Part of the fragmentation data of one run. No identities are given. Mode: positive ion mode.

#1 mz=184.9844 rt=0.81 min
126.9693 100
156.9652 47
98.9686 45
116.9766 44
128.9381 43
132.9739 42
128.9652 40
100.9554 38
126.8964 37
132.9418 35
141.0690 35
111.0215 33
113.9663 32
118.9620 29
170.0646 28
130.9414 26
170.8806 26
170.9040 11

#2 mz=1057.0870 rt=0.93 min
943.9848 100
174.0274 34
944.9992 34
137.0742 32
924.7789 24
136.0715 23
309.1255 22
448.8640 21
947.8480 19
922.0150 19
790.0034 18
683.6889 11
948.7735 11
728.7148 8
651.7227 8
129.9616 3
135.9719 3

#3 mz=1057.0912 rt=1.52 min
943.9991 100
735.6783 55
136.0684 54
934.0563 52
137.0742 51
690.1049 51
941.8280 42
840.5872 40
944.9885 39
158.9588 35
286.0975 34
941.6570 34
675.9980 27
681.6711 26
694.0004 26
423.9118 25
944.5542 19
949.1352 18
920.2450 12
716.3458 11
248.0652 5

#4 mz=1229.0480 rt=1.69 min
175.9917 100
766.6774 96
728.5753 81
985.0265 74
760.9293 68
819.1502 64
851.9124 64
943.9858 64
984.9453 62
940.7109 60
872.9128 57
1096.9889 43
929.5244 40
534.9853 38
1056.5411 38
1147.4414 9

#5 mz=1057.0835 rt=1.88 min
943.9871 100
136.0756 60
158.9688 32
944.9985 26
137.0791 24
553.9884 24
351.9647 24
944.9577 24
877.9471 23
944.1442 21
441.7951 18
728.0431 18
811.0637 17
497.7776 16
399.9636 15
951.2086 11
945.2025 4

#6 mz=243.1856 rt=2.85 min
102.0925 100
123.1206 82
128.1086 55
167.0748 22
124.1159 19
104.0951 17
166.9436 17
121.0967 16
102.0602 15
162.9153 13
208.9986 12
124.8620 10

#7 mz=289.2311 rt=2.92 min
140.1456 100
174.1064 38
113.0570 28
81.9875 26
100.9755 26
120.0435 25
191.0170 24
191.9893 23
287.1998 23
148.9731 20
200.8958 19
240.8771 18
198.9316 18
282.8015 16
284.2694 14

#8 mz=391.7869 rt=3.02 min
149.0235 100
142.1302 48
193.0968 45
198.9204 42
150.0220 40
149.1287 36
102.0862 35
112.9530 35
246.1633 35
290.9492 34
96.0101 32
181.0979 32
180.0041 31
235.0041 31
213.0031 30
251.0809 30
232.0266 29
284.1935 28
202.1022 27
357.1671 27
116.1080 26
123.0408 26
263.1501 25
149.8076 23
163.9919 19
315.1848 14
374.9337 7

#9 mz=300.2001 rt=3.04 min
202.1072 100
145.0504 53
143.0963 50
228.1108 37
227.1319 32
123.1149 26
128.0739 26
245.1429 25
192.9693 22
159.0596 22
228.1438 21
116.1054 21
146.0601 19
102.0894 18
151.0694 18
159.0843 17
268.1812 17
179.9584 16
47.9812 16
164.1115 16
201.0504 16
124.1159 15
153.0180 15
179.0731 15
238.0341 14
285.9528 14
160.0648 13
99.0447 12

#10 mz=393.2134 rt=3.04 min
149.0240 100
393.2123 76
309.0765 49
253.0745 48
146.0793 43
263.1368 41
228.0777 40
147.0769 39
359.1290 39
171.0314 38
221.0970 38
327.1686 38
388.7627 38
155.8227 36
197.0885 35
46.0637 33
261.1453 33
119.0836 32
268.1355 32
238.1324 31
203.1190 30
224.0081 29
123.0428 29
107.8505 28
209.1367 28
145.0635 27
150.0169 27
391.1799 27

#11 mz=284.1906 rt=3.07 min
202.1051 100
145.0476 81
143.0980 46
197.9837 45
230.8879 40
108.9592 36
158.0468 36
99.0447 34
108.0926 34
156.1062 34
116.1095 34
123.1154 32
132.0529 32
150.9546 32
182.1223 31
159.0493 30
210.1167 29
102.0643 28
228.1259 27
245.1493 24
101.0214 22
170.9873 22
198.9258 22
253.1634 22
171.0159 21
185.1214 21
140.1439 18
148.9876 15

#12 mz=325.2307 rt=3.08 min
233.1654 100
242.9790 57
122.1086 43
185.0510 41
203.1106 41
205.1267 41
214.0004 40
250.0411 38
145.0481 37
202.1062 37
99.0031 36
105.0660 35
128.0199 35
146.1155 35
133.0979 34
227.1290 34
268.0542 31
193.9827 29
237.9329 27
145.0924 20
285.1054 17
204.1387 16
156.1708 15

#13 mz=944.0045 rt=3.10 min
943.9996 100
748.0660 50
683.4137 49
107.9705 44
453.0880 42
392.7880 40
831.1396 40
238.0374 38
629.9380 38
655.0606 38
734.8317 37
99.0606 34
323.0133 33
591.0248 31
491.0691 30
628.7397 26
673.8735 26
747.0974 26
679.2576 25
702.9590 25
447.4150 25
923.5515 23
737.7805 20
900.3398 20
302.2774 19
526.8364 18
655.6670 18
700.5706 15

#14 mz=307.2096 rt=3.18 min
116.1068 100
99.0461 38
123.1149 34
202.1070 34
145.0467 30
217.1244 23
159.0655 22
117.1112 21
220.1143 21
90.0087 20
64.9000 20
160.9830 18
216.1207 18
188.2079 18
109.9693 18
68.9969 17
120.0404 17
203.1080 17
261.1425 17
85.0596 16
101.0215 16
114.0939 16
142.1160 16
211.1394 16
228.1142 16
165.9373 15
231.1301 15
121.1013 15

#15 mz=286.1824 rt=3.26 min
140.1433 100
225.9040 22
142.0732 21
112.1133 20
258.9567 20
102.0905 17
123.1125 17
203.1107 17
202.1163 16
54.9966 15
234.9492 14
139.0083 13
216.9366 12
91.0578 12
137.0954 11
98.8527 10
241.1397 9
201.0623 8
142.8929 6
69.0680 4

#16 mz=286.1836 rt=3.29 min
140.1429 100
141.0620 16
131.0827 14
139.9956 14
114.0917 13
98.0984 13
140.0756 12
211.0959 12
140.9793 11
170.9431 11
192.1382 10
268.7946 10
145.0421 10
246.0727 9
112.1105 9
200.0560 8
198.1267 7
140.8541 4
144.9031 4

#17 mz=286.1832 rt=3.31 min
140.1431 100
97.1013 19
98.0921 11
268.1553 10
134.9921 10
92.0576 9
183.9184 9
91.0544 8
202.1078 8
44.9414 7
185.1133 7
253.9589 7
190.0828 7
230.1718 6
142.1586 5
149.9464 4
268.1945 4
141.0218 3

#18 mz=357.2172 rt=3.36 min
261.0079 100
216.1259 80
263.0053 61
203.1050 47
229.0158 45
194.0516 41
123.1131 39
143.0959 38
159.0701 36
230.0208 35
115.0355 29
156.1012 29
171.0706 29
169.2170 28
171.9699 28
231.0108 28
125.9997 26
237.0864 26
228.1264 25
245.1462 25
144.0683 25
221.0985 24
245.0154 24
324.1980 24
101.0254 24
206.0342 24
173.9908 23
263.9977 23

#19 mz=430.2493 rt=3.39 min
216.1230 100
159.0645 88
123.1177 70
115.0397 52
176.0892 32
217.1291 26
174.0119 25
316.2245 25
160.0802 22
99.0444 22
102.0980 21
188.8912 21
216.0085 20
242.1339 20
200.0702 19
254.8925 17
112.9573 16
136.9626 16
267.9991 16
158.9566 13
124.1272 12
221.8096 12
216.1665 11
144.0611 10
64.9947 6

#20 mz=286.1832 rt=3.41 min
140.1437 100
202.1045 13
109.9150 13
102.0905 11
92.0576 11
225.2225 11
112.1106 10
125.8762 10
137.9683 10
145.0493 10
244.9158 10
91.0635 10
107.0728 10
286.1854 10
98.0943 10
172.9606 10
97.0680 9
141.1424 9
121.0618 9
205.1297 8
203.0711 8
114.0918 8
197.0133 8
268.8730 7
162.1062 7
179.1213 7
177.7892 6
142.9547 6

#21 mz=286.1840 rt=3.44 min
140.1415 100
91.0529 21
98.1014 13
107.0517 12
82.8982 12
87.9733 11
185.1213 11
160.9929 11
72.9842 11
127.9681 10
131.0826 10
204.9015 9
212.1033 9
124.8932 9
158.9790 9
212.1468 9
101.9497 9
156.0589 8
255.9609 8
105.0680 8
236.9331 8
198.0425 8
199.1336 8
180.0119 7
208.9843 7
273.0236 7
284.1719 7
71.9963 7

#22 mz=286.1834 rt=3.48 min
140.1420 100
184.1085 23
91.0538 17
185.1159 17
198.1279 15
177.7969 14
160.1177 14
240.1781 14
141.0689 14
171.0991 13
183.1048 13
217.7462 12
52.0468 12
121.0617 12
178.1182 12
236.0698 12
172.1081 12
196.0866 11
199.1531 11
139.8989 11
98.0942 10
234.9519 10
210.1290 10
212.1409 10
108.0759 10
141.1493 10
209.1223 10
186.1198 9

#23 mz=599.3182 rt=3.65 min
205.1267 100
206.1337 96
159.0693 65
178.0943 57
417.1768 57
505.1496 57
112.9634 54
456.2482 51
409.1188 50
441.2684 47
178.1234 46
403.1225 44
170.9846 43
332.7870 42
176.8931 41
308.1535 40
163.0119 39
169.1159 39
485.0448 39
283.0020 38
491.0599 38
597.3264 38
507.1018 37
593.2958 35
563.0951 34
206.0626 33
363.1686 32
365.0980 31

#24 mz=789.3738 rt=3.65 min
357.1678 100
225.1287 89
339.1626 62
148.0809 51
224.1145 49
261.1320 47
395.1859 46
237.1207 43
275.1432 39
417.1866 35
239.1446 33
263.1426 33
293.1647 32
299.1433 32
376.1804 29
281.1570 28
151.0743 28
121.0646 26
358.1673 26
223.1151 25
321.1495 25
158.1018 24
210.1050 24
137.0579 23
292.9587 23
419.1147 23
188.0723 23
396.1992 23

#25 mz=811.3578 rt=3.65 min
417.1665 100
418.1730 36
435.1768 28
398.1786 18
567.2020 15
357.0162 14
421.2349 14
429.9984 14
501.9964 14
700.7650 14
397.1698 12
558.1987 12
302.8865 11
327.2118 11
472.8230 11
446.9769 10
414.2678 10
133.0657 10
508.0928 10
580.5520 10
297.0712 9
646.0950 9
413.2192 9
514.1359 9
667.7902 9
704.9968 9
414.1017 9
423.0887 9

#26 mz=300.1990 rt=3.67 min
91.0573 100
160.0801 56
140.0238 52
162.0569 52
225.0730 51
193.0220 46
159.0794 45
193.0662 44
155.0883 44
208.1428 44
91.0254 43
172.0639 43
114.0917 42
127.0467 40
187.1020 37
191.0802 36
73.9858 34
171.0810 34
239.1226 34
263.1435 34
142.0827 33
146.0698 33
62.0695 32
135.0806 32
144.9630 32
218.0284 32
291.1358 32
153.0576 31

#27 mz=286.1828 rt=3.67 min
91.0535 100
140.1434 81
93.0744 37
224.1459 32
115.9622 31
147.0794 31
99.8784 30
168.0875 29
133.9628 27
135.0782 27
155.0387 27
201.0509 27
184.1208 25
205.1695 25
121.0640 25
194.0936 25
194.1185 23
221.1015 23
168.9323 21
187.0763 21
283.0424 21
236.1159 20
165.0589 19
255.8878 19
98.9635 18
229.0528 18
244.0288 17
139.9979 15

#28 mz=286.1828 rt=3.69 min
91.0559 100
107.0515 68
140.1411 54
135.0790 36
141.0738 36
202.1049 35
111.0865 33
254.8858 33
185.1187 32
179.1291 31
194.1213 31
115.0909 31
195.1208 29
131.0712 28
211.0756 27
179.0119 27
246.9037 27
93.0609 26
178.1263 26
213.0290 26
226.1492 25
144.0777 25
121.0683 24
115.0546 24
284.1786 24
102.0945 23
103.0903 23
121.1012 22

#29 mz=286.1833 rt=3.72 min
91.0541 100
107.0480 40
178.1223 26
92.0448 16
180.9129 16
188.9292 15
249.0663 15
70.9681 15
91.0714 15
117.0744 15
135.0776 15
153.0723 15
95.0703 14
131.9614 14
140.1463 14
133.0588 14
109.9942 13
186.0948 13
194.1268 13
195.1180 13
113.9833 13
183.8373 13
102.0961 12
167.0800 12
144.0394 11
219.0583 11
114.9500 10
179.1291 10

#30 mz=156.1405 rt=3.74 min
120.0436 100
121.0464 30
142.0707 16
133.9810 16
138.0574 16
139.0597 16
115.9615 15
143.0783 14
103.0176 12
94.0639 11
108.0863 8
92.0518 4

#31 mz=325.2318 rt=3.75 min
233.1645 100
91.0533 32
112.0746 25
186.0595 22
155.0242 19
167.0902 19
185.9509 19
124.1314 19
132.0826 18
148.0746 18
145.0779 17
148.1141 17
168.0925 17
102.0944 16
258.0924 16
157.0275 16
176.1078 16
105.0721 15
212.0830 15
303.1880 15
118.0650 14
92.9016 13
149.0774 13
160.1102 13
296.8688 13
171.0757 13
169.0952 13
177.9138 12

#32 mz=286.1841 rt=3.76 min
91.0547 100
107.0487 48
102.0901 17
92.0581 12
183.0798 11
140.1443 10
194.1212 10
178.1228 9
286.1827 8
155.0535 7
155.0854 7
95.0587 6
122.1037 6
170.0932 6
60.0570 6
228.8961 6
68.9406 6
144.0800 6
52.0238 5
77.0033 5
136.0834 5
105.0763 5
121.0617 5
165.0742 5
166.0986 5
230.1143 5
135.0816 5

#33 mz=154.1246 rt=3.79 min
120.0448 100
138.0548 40
92.0496 12
93.0577 9
121.0482 7
108.0429 5
139.0569 5
94.0684 4

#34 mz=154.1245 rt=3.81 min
120.0453 100
138.0544 43
92.0503 21
94.0663 18
93.0582 13
120.0683 7
119.8387 7
72.0807 7
128.1460 7
98.9991 7
121.0332 7
121.0510 6
114.1321 6
54.9066 6
120.0063 5
139.0551 5
108.0419 5
94.0909 5
130.9687 5
134.9458 5
103.0277 4
119.0120 4
69.9224 4
82.9200 4
115.1315 4

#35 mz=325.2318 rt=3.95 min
233.1642 100
91.0550 97
148.1114 43
234.1712 21
162.0931 18
132.0782 17
122.0967 17
112.0745 16
134.0961 16
148.0728 12
120.0801 11
147.0699 9
117.0713 9
92.0562 8
176.1429 8
231.8992 7
107.0701 7
188.9102 7
91.0179 6
69.0597 6
105.0688 6
160.1001 6
174.1147 6
307.1066 6
205.1765 6
106.0722 6
109.9275 6
135.0985 6

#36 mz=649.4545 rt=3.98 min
325.2250 100
233.1647 70
326.2282 26
234.1678 14
327.2256 13
92.0594 11
91.0558 11
324.2125 9
112.0767 7
232.8182 7
124.0206 7
86.0591 6
190.8105 6
221.7855 6
492.7771 6
232.9731 6
322.1159 6
344.9467 5
419.9912 5
71.0587 5
160.1127 5
196.2316 5
533.2833 5
328.2315 4
138.8838 4
295.1122 4
301.1432 4
611.7379 4

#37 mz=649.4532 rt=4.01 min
325.2274 100
233.1696 41
326.2278 36
218.9375 28
169.1626 25
91.0558 23
73.9960 22
229.1583 19
382.9807 19
234.1688 19
478.9236 19
301.1435 18
497.9825 18
507.1112 18
339.9894 17
541.7789 17
631.7277 17
232.8184 16
381.8092 16
282.7780 15
475.9272 15
576.5121 15
302.1702 14
368.8233 14
507.5506 14
195.1376 13
320.9455 13
313.1385 13

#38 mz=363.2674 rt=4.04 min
144.0184 100
203.0939 87
176.0683 52
306.1072 43
185.0821 38
146.9324 20
216.8723 19
162.0210 19
248.9725 19
159.9368 16
145.0221 15
177.0824 15
254.8925 15
146.0339 14
142.1552 14
144.0402 13
203.9854 13
49.9857 13
79.9744 13
305.3409 13
132.0416 13
135.0038 13
215.1260 13
110.0862 12
170.1895 12
149.9782 12
244.1689 12
100.1074 12

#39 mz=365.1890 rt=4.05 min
144.0186 100
365.1840 58
203.0915 40
306.1116 12
185.0797 10
176.0679 5
204.0940 4

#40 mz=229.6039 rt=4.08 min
134.9651 100
118.9204 82
117.9364 80
177.9927 71
121.0557 69
133.9741 67
222.9687 67
195.9995 62
195.9446 62
174.9956 55
219.0563 55
180.9251 51
198.9355 47
159.9803 46
163.1034 45
101.9407 40
125.0022 40
177.0112 40
136.9308 38
133.9165 36
198.0117 36
170.9742 35
180.0065 35
178.9940 34
150.9398 33
165.9129 33
178.9160 33
187.9511 33

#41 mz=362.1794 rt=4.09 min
144.0192 100
203.0917 52
185.0823 16
306.1106 15
121.0520 4
323.1389 3
320.1219 3
221.1038 3

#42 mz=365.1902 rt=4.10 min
144.0190 100
365.1848 76
203.0922 43
306.1092 11
185.0809 9
145.0218 4
162.0294 3
204.0967 3

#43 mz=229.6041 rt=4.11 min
118.9230 100
222.9672 81
117.9354 62
178.9924 54
165.9127 49
177.0133 44
177.9971 40
195.0183 39
196.0014 36
145.9760 33
179.0280 33
103.0621 33
219.0707 33
198.9321 32
167.9333 32
175.0027 32
117.9678 31
152.9763 31
155.0214 31
130.9369 30
160.8744 29
221.0335 29
53.9829 28
106.9904 28
180.0041 28
214.1519 28
136.9300 28
135.9453 27

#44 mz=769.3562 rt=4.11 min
579.2570 100
427.1517 89
723.3455 58
561.2434 55
562.2543 37
296.7217 36
445.1631 32
365.1862 31
625.6644 29
580.2628 26
520.1887 25
586.0179 25
461.1037 24
533.1597 24
366.1716 24
484.8350 24
340.3639 23
561.3118 23
358.1003 22
461.1764 21
181.0684 20
431.2007 20
398.7511 20
556.3480 20
578.9615 20
638.9059 20
283.0727 19
467.2872 19

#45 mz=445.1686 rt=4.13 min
365.1911 100
365.1850 79
237.0742 73
137.0953 66
318.8773 61
68.9357 58
262.1758 57
265.0162 57
371.3657 55
217.9286 51
226.0475 51
366.1868 51
215.0266 49
392.1335 49
405.1635 49
417.1737 49
144.0132 44
257.2906 44
358.1004 43
242.7464 42
330.0119 42
370.3270 42
362.2592 40
221.0364 39
241.1397 39
358.0665 39
396.8020 39
424.2853 39

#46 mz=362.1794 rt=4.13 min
144.0202 100
203.0913 73
185.0785 43
306.1107 35
248.0686 17
218.0638 15
50.0518 15
143.0975 15
323.1422 14
228.0569 14
236.0456 13
126.1375 13
339.9748 13
162.0217 12
159.0117 12
160.1154 10
145.0132 10
188.9704 10
339.1532 10
221.0926 9
304.8575 9
264.0645 8
173.0679 8
212.0976 8
232.1538 8
353.3780 8
285.1728 7
130.8504 7

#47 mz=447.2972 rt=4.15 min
218.9019 100
158.9663 84
257.8237 84
341.2488 80
215.8910 78
323.2240 78
223.8382 75
260.0688 73
293.0096 71
330.8290 71
356.8694 71
334.3244 69
236.1309 67
435.1726 67
267.1716 61
168.0898 59
445.2783 57
265.0903 53
406.8030 53
334.0333 49
442.1674 49
240.0403 29

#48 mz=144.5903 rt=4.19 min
116.0477 100
129.0534 36
117.0549 34
130.0593 28
142.0613 26
140.0450 23

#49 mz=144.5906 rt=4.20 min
116.0471 100
103.0581 25
117.0491 20
46.9910 20
111.9989 19
89.0388 17
140.0519 15
115.0525 14
116.0988 14
127.0534 12

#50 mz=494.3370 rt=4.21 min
192.1033 100
100.0098 50
163.1188 47
125.0980 45
229.1553 44
236.1557 44
131.0895 43
149.0873 43
175.1130 43
106.0722 39
335.1515 39
182.0392 38
161.1370 37
121.0946 36
197.1250 36
366.1830 36
123.0827 35
235.1597 34
115.0483 34
119.0077 34
137.0977 34
267.2224 33
146.1059 31
328.9786 31
107.9685 30
281.2005 30
251.1470 29
303.2402 29

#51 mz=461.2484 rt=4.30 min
178.1291 100
107.0564 85
316.8088 64
341.2459 63
169.9922 57
290.1249 57
222.0171 55
91.0768 54
135.0801 54
183.0962 54
156.8857 51
268.1734 47
136.0789 46
258.8896 46
254.1622 43
256.9302 43
291.1598 43
147.0723 41
174.0881 41
185.1324 37
269.1790 37
274.9578 37
323.0136 37
414.2401 35
423.1958 35
338.1974 34
216.9192 29
182.0446 28

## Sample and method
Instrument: maXis
Preparation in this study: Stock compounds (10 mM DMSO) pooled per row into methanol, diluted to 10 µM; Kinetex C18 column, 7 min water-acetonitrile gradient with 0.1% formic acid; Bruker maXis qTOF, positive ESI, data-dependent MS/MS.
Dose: 10 µM
Run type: standard
Extract: methanol
Dataset: NIH Pharmacologically Active Library
